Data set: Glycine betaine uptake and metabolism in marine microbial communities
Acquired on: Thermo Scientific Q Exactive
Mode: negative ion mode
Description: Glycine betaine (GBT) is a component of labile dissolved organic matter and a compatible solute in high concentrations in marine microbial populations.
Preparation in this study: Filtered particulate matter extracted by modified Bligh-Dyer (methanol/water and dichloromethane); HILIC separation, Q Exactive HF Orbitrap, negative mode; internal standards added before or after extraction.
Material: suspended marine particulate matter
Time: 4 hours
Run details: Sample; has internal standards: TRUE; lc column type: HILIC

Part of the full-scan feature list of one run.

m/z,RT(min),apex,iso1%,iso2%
122.035,6.34,2.8e5,-,-
188.093,6.34,1.2e5,-,-
123.547,6.34,7.4e4,-,-
114.935,6.36,5.7e5,-,-
61.017,6.40,4.9e5,-,-
239.140,6.42,1.7e5,-,-
177.077,6.44,2.2e5,-,-
144.056,6.44,1.5e5,-,-
114.935,6.45,5.5e5,-,-
171.067,6.45,3.1e5,-,-
154.087,6.45,1.4e5,-,-
146.071,6.45,1.2e5,-,-
72.008,6.50,1.4e5,-,-
99.925,6.50,1.1e5,-,-
96.008,6.50,1.1e5,-,-
164.071,6.50,9.8e4,-,-
114.935,6.54,4.9e5,-,-
193.050,6.54,2.2e5,-,-
65.997,6.54,2.2e5,-,-
112.998,6.54,1.2e5,-,-
80.011,6.56,1.8e5,-,-
60.974,6.56,1.8e5,-,-
208.061,6.56,1.1e5,-,-
137.940,6.59,9.8e4,-,-
120.056,6.60,5.0e5,-,-
560.876,6.60,1.1e5,-,-
215.074,6.62,2.1e5,-,-
311.169,6.65,1.3e5,-,-
164.035,6.65,1.0e5,-,-
137.035,6.65,9.3e4,-,-
202.073,6.66,1.3e5,-,-
228.932,6.68,1.8e5,-,-
115.039,6.68,1.1e5,-,-
145.051,6.71,6.3e5,-,-
68.013,6.71,5.1e5,-,-
99.019,6.71,2.5e5,-,-
108.019,6.71,2.1e5,-,-
95.979,6.71,1.4e5,-,-
148.051,6.73,6.8e5,-,-
60.870,6.73,6.7e5,-,-
150.066,6.73,6.5e5,-,-
131.035,6.73,6.4e5,-,-
171.067,6.73,6.4e5,-,-
105.045,6.73,6.1e5,-,-
133.051,6.73,6.0e5,-,-
123.055,6.73,5.8e5,-,-
159.067,6.73,5.2e5,-,-
157.051,6.73,5.1e5,-,-
82.029,6.73,5.0e5,-,-
147.067,6.73,4.9e5,-,-
186.078,6.73,4.6e5,-,-
111.055,6.73,4.6e5,-,-
118.040,6.73,4.5e5,-,-
134.035,6.73,4.4e5,-,-
81.045,6.73,4.4e5,-,-
163.062,6.73,3.9e5,-,-
122.035,6.73,3.8e5,-,-
110.035,6.73,3.8e5,-,-
86.024,6.73,3.6e5,-,-
124.051,6.73,3.6e5,-,-
146.071,6.73,2.9e5,-,-
175.062,6.73,2.8e5,-,-
173.083,6.73,2.8e5,-,-
162.066,6.73,2.7e5,-,-
138.066,6.73,2.7e5,-,-
177.078,6.73,2.5e5,-,-
135.067,6.73,2.2e5,-,-
149.046,6.73,1.9e5,-,-
114.935,6.74,5.6e5,-,-
61.027,6.74,2.8e5,-,-
60.967,6.76,5.2e5,-,-
188.939,6.76,1.8e5,-,-
61.017,6.77,5.0e5,-,-
61.010,6.77,1.4e5,-,-
126.997,6.79,3.7e5,-,-
186.965,6.80,1.6e5,-,-
114.935,6.84,5.6e5,-,-
105.045,6.84,4.5e5,-,-
118.040,6.84,3.5e5,-,-
194.905,6.84,1.4e5,-,-
146.965,6.84,9.8e4,-,-
237.124,6.85,5.9e5,-,-
162.959,6.85,2.3e5,-,-
122.967,6.87,1.8e5,-,-
123.901,6.87,1.6e5,-,-
65.997,6.88,1.8e5,-,-
252.938,6.88,1.4e5,-,-
80.011,6.90,1.8e5,-,-
96.008,6.90,1.2e5,-,-
209.969,6.90,1.2e5,-,-
141.001,6.90,9.2e4,-,-
227.202,6.91,1.4e5,-,-
144.957,6.91,1.1e5,-,-
140.965,6.91,1.0e5,-,-
61.004,6.93,6.0e5,-,-
126.997,6.96,5.4e5,-,-
213.074,7.01,1.5e5,-,-
105.045,7.04,4.4e5,-,-
171.067,7.04,3.9e5,-,-
146.965,7.04,1.1e5,-,-
115.039,7.04,1.1e5,-,-
114.935,7.06,5.3e5,-,-
190.073,7.06,1.3e5,-,-
92.024,7.09,6.4e5,-,-
145.051,7.09,6.1e5,-,-
163.062,7.09,5.7e5,-,-
120.056,7.09,5.6e5,-,-
68.013,7.09,4.4e5,-,-
123.055,7.09,4.0e5,-,-
124.051,7.09,4.0e5,-,-
95.024,7.09,3.6e5,-,-
147.067,7.09,3.4e5,-,-
99.019,7.09,3.4e5,-,-
122.035,7.09,3.3e5,-,-
138.066,7.09,3.1e5,-,-
107.024,7.09,3.0e5,-,-
65.997,7.09,3.0e5,-,-
173.082,7.09,2.3e5,-,-
198.078,7.09,2.3e5,-,-
137.035,7.09,1.2e5,-,-
149.046,7.09,1.1e5,-,-
126.986,7.10,2.5e5,-,-
74.024,7.10,1.6e5,-,-
60.974,7.10,1.5e5,-,-
92.049,7.10,1.4e5,-,-
112.998,7.10,1.3e5,-,-
126.997,7.15,5.2e5,-,-
146.973,7.15,1.8e5,-,-
60.957,7.17,3.0e5,-,-
112.985,7.17,1.3e5,-,-
135.067,7.17,1.2e5,-,-
144.957,7.17,1.1e5,-,-
60.967,7.18,5.6e5,-,-
114.935,7.20,4.4e5,-,-
164.035,7.20,1.7e5,-,-
157.012,7.20,1.2e5,-,-
228.932,7.21,1.3e5,-,-
141.000,7.21,8.1e4,-,-
180.957,7.23,1.5e5,-,-
129.055,7.23,9.4e4,-,-
137.940,7.23,8.6e4,-,-
311.169,7.29,1.2e5,-,-
72.008,7.32,1.4e5,-,-
60.870,7.36,5.7e5,-,-
114.935,7.36,4.4e5,-,-
107.024,7.40,1.4e5,-,-
302.683,7.40,1.2e5,-,-
100.039,7.40,1.1e5,-,-
131.035,7.44,4.1e5,-,-
105.045,7.44,3.4e5,-,-
60.957,7.44,3.4e5,-,-
61.998,7.44,2.1e5,-,-
61.010,7.44,1.5e5,-,-
157.051,7.45,2.7e5,-,-
61.008,7.45,1.6e5,-,-
138.066,7.45,1.3e5,-,-
72.008,7.45,1.3e5,-,-
227.927,7.47,2.2e5,-,-
129.091,7.48,1.0e5,-,-
179.844,7.51,3.3e5,-,-
121.051,7.53,3.9e5,-,-
78.912,7.53,2.4e5,-,-
235.911,7.54,2.6e5,-,-
390.822,7.54,1.9e5,-,-
124.051,7.56,2.5e5,-,-
227.928,7.56,2.3e5,-,-
61.999,7.56,2.1e5,-,-
304.681,7.56,1.3e5,-,-
392.820,7.57,3.0e5,-,-
158.844,7.57,2.6e5,-,-
102.055,7.57,1.3e5,-,-
260.741,7.59,6.1e5,-,-
61.004,7.59,2.9e5,-,-
60.979,7.59,2.4e5,-,-
163.062,7.61,4.1e5,-,-
222.765,7.61,3.6e5,-,-
171.067,7.61,3.1e5,-,-
110.035,7.61,3.0e5,-,-
366.648,7.61,2.3e5,-,-
94.913,7.61,2.0e5,-,-
162.066,7.61,1.8e5,-,-
286.731,7.61,1.3e5,-,-
160.842,7.62,4.4e5,-,-
80.922,7.62,2.9e5,-,-
298.687,7.62,1.5e5,-,-
157.012,7.64,1.4e5,-,-
301.673,7.64,1.4e5,-,-
96.969,7.64,1.2e5,-,-
162.840,7.65,3.0e5,-,-
214.081,7.65,2.2e5,-,-
213.074,7.65,2.0e5,-,-
237.909,7.65,1.5e5,-,-
306.678,7.65,1.3e5,-,-
368.648,7.67,2.4e5,-,-
92.049,7.67,1.6e5,-,-
365.650,7.67,1.3e5,-,-
115.039,7.68,1.5e5,-,-
362.651,7.68,1.4e5,-,-
299.685,7.70,4.5e5,-,-
224.763,7.70,2.8e5,-,-
364.649,7.70,2.4e5,-,-
186.078,7.70,2.2e5,-,-
307.678,7.70,2.0e5,-,-
367.648,7.70,1.5e5,-,-
169.849,7.71,4.9e5,-,-
218.896,7.71,1.6e5,-,-
114.019,7.71,1.4e5,-,-
369.647,7.71,1.3e5,-,-
100.039,7.71,1.1e5,-,-
221.896,7.73,2.3e5,-,-
176.849,7.73,1.5e5,-,-
181.842,7.74,2.7e5,-,-
370.647,7.74,2.3e5,-,-
139.016,7.74,1.8e5,-,-
284.733,7.74,1.6e5,-,-
296.689,7.74,1.3e5,-,-
61.009,7.79,1.5e5,-,-
87.008,7.79,1.1e5,-,-
138.019,7.80,2.1e5,-,-
227.929,7.82,2.2e5,-,-
340.848,7.83,1.5e5,-,-
122.035,7.83,1.4e5,-,-
283.130,7.85,4.8e5,-,-
81.045,7.85,2.3e5,-,-
60.957,7.86,3.1e5,-,-
124.051,7.86,1.3e5,-,-
167.851,7.88,3.0e5,-,-
304.681,7.88,1.7e5,-,-
171.847,7.88,1.5e5,-,-
116.071,7.89,1.0e5,-,-
301.889,7.91,1.7e5,-,-
114.935,7.92,3.9e5,-,-
129.091,7.94,1.1e5,-,-
184.085,7.96,3.4e5,-,-
122.084,7.96,2.3e5,-,-
61.036,7.97,3.5e5,-,-
61.027,7.98,3.8e5,-,-
80.011,7.98,1.6e5,-,-
102.055,8.00,1.1e5,-,-
117.018,8.00,9.4e4,-,-
100.039,8.02,1.2e5,-,-
87.008,8.03,1.1e5,-,-
301.673,8.05,1.2e5,-,-
82.040,8.06,6.4e5,-,-
92.024,8.06,4.6e5,-,-
82.029,8.06,4.2e5,-,-
81.045,8.06,3.4e5,-,-
163.062,8.06,3.2e5,-,-
136.051,8.06,3.2e5,-,-
111.055,8.06,3.0e5,-,-
157.051,8.06,2.9e5,-,-
159.067,8.06,2.1e5,-,-
107.024,8.06,1.9e5,-,-
110.035,8.06,1.9e5,-,-
175.062,8.06,1.7e5,-,-
171.067,8.08,3.1e5,-,-
131.035,8.08,3.1e5,-,-
131.083,8.08,1.4e5,-,-
60.974,8.08,1.3e5,-,-
220.767,8.12,1.3e5,-,-
227.924,8.14,2.3e5,-,-
213.074,8.15,1.9e5,-,-
112.985,8.17,1.7e5,-,-
60.967,8.19,5.7e5,-,-
61.017,8.20,6.2e5,-,-
114.935,8.20,3.4e5,-,-
117.019,8.20,1.2e5,-,-
337.906,8.22,5.5e5,-,-
163.896,8.22,1.8e5,-,-
72.008,8.22,1.7e5,-,-
138.019,8.23,1.6e5,-,-
60.870,8.25,4.8e5,-,-
151.062,8.25,2.3e5,-,-
96.911,8.25,1.8e5,-,-
96.008,8.25,1.7e5,-,-
92.049,8.28,1.5e5,-,-
93.033,8.29,3.8e5,-,-
60.957,8.29,3.6e5,-,-
122.966,8.29,9.5e4,-,-
61.027,8.31,3.5e5,-,-
165.894,8.31,2.0e5,-,-
140.965,8.31,1.5e5,-,-
180.957,8.31,1.5e5,-,-
139.016,8.31,1.3e5,-,-
148.051,8.32,5.5e5,-,-
82.029,8.32,5.4e5,-,-
157.051,8.32,5.3e5,-,-
130.040,8.32,5.3e5,-,-
186.078,8.32,4.9e5,-,-
118.040,8.32,4.7e5,-,-
105.045,8.32,4.6e5,-,-
123.055,8.32,4.5e5,-,-
162.067,8.32,4.3e5,-,-
122.035,8.32,4.2e5,-,-
133.051,8.32,4.2e5,-,-
198.078,8.32,2.8e5,-,-
146.071,8.32,2.6e5,-,-
96.056,8.32,2.1e5,-,-
162.078,8.32,1.6e5,-,-
114.019,8.32,1.6e5,-,-
200.094,8.32,1.6e5,-,-
94.913,8.32,1.6e5,-,-
100.039,8.32,1.4e5,-,-
120.056,8.34,5.9e5,-,-
121.051,8.34,5.6e5,-,-
134.035,8.34,5.5e5,-,-
74.993,8.34,5.0e5,-,-
136.051,8.34,4.9e5,-,-
150.066,8.34,4.5e5,-,-
95.024,8.34,3.8e5,-,-
99.019,8.34,3.7e5,-,-
86.024,8.34,3.7e5,-,-
124.051,8.34,3.6e5,-,-
90.970,8.34,3.5e5,-,-
74.024,8.34,2.8e5,-,-
97.040,8.34,2.5e5,-,-
116.933,8.34,1.7e5,-,-
215.129,8.34,1.5e5,-,-
255.736,8.34,9.8e4,-,-
259.732,8.36,2.6e5,-,-
261.729,8.36,1.0e5,-,-
116.927,8.37,5.4e5,-,-
123.901,8.39,3.5e5,-,-
257.734,8.39,2.6e5,-,-
227.926,8.39,2.3e5,-,-
178.815,8.39,1.9e5,-,-
125.035,8.39,1.8e5,-,-
164.035,8.39,1.8e5,-,-
92.024,8.40,6.6e5,-,-
163.062,8.40,5.9e5,-,-
148.051,8.40,5.3e5,-,-
159.067,8.40,4.1e5,-,-
177.078,8.40,3.4e5,-,-
202.073,8.40,2.1e5,-,-
214.081,8.40,2.0e5,-,-
131.035,8.42,6.1e5,-,-
215.781,8.42,1.9e5,-,-
117.018,8.42,1.1e5,-,-
213.784,8.44,3.2e5,-,-
211.786,8.44,2.1e5,-,-
140.872,8.44,1.1e5,-,-
125.899,8.45,1.3e5,-,-
136.877,8.47,3.0e5,-,-
346.872,8.47,1.8e5,-,-
173.828,8.47,1.6e5,-,-
60.979,8.49,4.6e5,-,-
138.874,8.50,3.2e5,-,-
129.091,8.50,1.2e5,-,-
171.831,8.52,5.1e5,-,-
137.891,8.52,1.5e5,-,-
172.830,8.53,6.6e4,-,-
158.908,8.55,1.2e5,-,-
168.835,8.55,1.1e5,-,-
174.839,8.55,9.7e4,-,-
182.930,8.57,3.9e5,-,-
156.911,8.57,2.5e5,-,-
136.039,8.57,1.1e5,-,-
60.870,8.58,5.9e5,-,-
60.979,8.58,1.6e5,-,-
162.842,8.58,1.4e5,-,-
184.927,8.60,1.5e5,-,-
95.024,8.60,1.3e5,-,-
164.839,8.61,1.7e5,-,-
150.066,8.63,1.8e5,-,-
110.035,8.63,1.1e5,-,-
124.051,8.63,1.0e5,-,-
134.864,8.65,4.6e5,-,-
61.017,8.65,3.0e5,-,-
256.237,8.65,1.2e5,-,-
159.905,8.66,2.7e5,-,-
61.004,8.66,2.0e5,-,-
151.025,8.66,1.9e5,-,-
208.061,8.66,1.6e5,-,-
122.035,8.66,1.5e5,-,-
111.055,8.66,1.3e5,-,-
154.087,8.66,8.7e4,-,-
257.939,8.68,2.7e5,-,-
150.886,8.68,2.4e5,-,-
132.899,8.68,2.2e5,-,-
166.835,8.68,9.1e4,-,-
177.859,8.70,2.2e5,-,-
210.931,8.70,1.4e5,-,-
378.967,8.70,1.4e5,-,-
176.858,8.70,1.3e5,-,-
182.856,8.70,1.0e5,-,-
135.894,8.71,4.1e5,-,-
180.859,8.71,2.5e5,-,-
342.895,8.71,1.6e5,-,-
381.966,8.71,1.3e5,-,-
179.860,8.71,1.1e5,-,-
379.968,8.71,1.1e5,-,-
164.035,8.73,1.7e5,-,-
304.934,8.73,1.6e5,-,-
162.067,8.73,1.2e5,-,-
170.833,8.73,9.2e4,-,-
174.860,8.74,1.9e5,-,-
189.016,8.76,4.6e5,-,-
61.027,8.76,2.3e5,-,-
227.923,8.76,1.9e5,-,-
63.999,8.76,1.3e5,-,-
